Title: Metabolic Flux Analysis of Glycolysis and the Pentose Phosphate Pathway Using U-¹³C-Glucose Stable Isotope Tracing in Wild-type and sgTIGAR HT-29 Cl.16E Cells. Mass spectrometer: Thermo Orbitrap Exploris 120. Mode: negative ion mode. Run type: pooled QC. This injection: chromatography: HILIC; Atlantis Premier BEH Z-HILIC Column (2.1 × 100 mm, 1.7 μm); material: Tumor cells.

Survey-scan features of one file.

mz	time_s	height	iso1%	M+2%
650.539	335	3.2e5	-	-
158.939	335	3.1e5	-	-
658.025	335	2.9e5	81	-
973.057	335	2.6e5	-	-
754.055	335	2.6e5	-	-
178.884	335	2.5e5	-	-
931.588	335	2.1e5	-	-
987.054	335	2.1e5	-	-
96.960	335	1.8e5	-	-
950.575	335	1.8e5	-	-
735.013	335	1.6e5	-	-
679.019	335	1.4e5	-	-
166.984	335	1.2e5	-	-
644.029	335	1.1e6	28	17
168.990	335	9.8e5	-	-
563.068	335	7.6e5	-	-
84.991	335	5.3e5	-	-
647.034	335	5.1e5	57	-
196.895	335	5.0e5	-	-
80.002	335	4.5e5	-	-
666.012	335	4.1e5	-	-
96.020	335	3.9e5	-	-
663.048	335	3.5e5	-	-
168.981	335	3.5e5	-	-
145.027	335	3.4e5	-	-
726.030	335	3.4e5	-	-
975.558	335	3.0e5	-	-
641.090	335	2.8e5	-	-
670.543	335	2.7e5	-	-
707.999	335	2.4e5	-	-
323.029	335	2.1e5	-	-
119.024	335	2.0e5	-	-
87.009	335	1.8e5	-	-
162.023	335	1.7e5	-	-
92.025	335	1.6e5	-	-
661.030	335	1.5e5	-	-
72.227	335	1.5e5	-	-
256.236	335	1.5e5	-	-
250.976	335	1.4e5	-	-
691.539	335	1.4e5	-	-
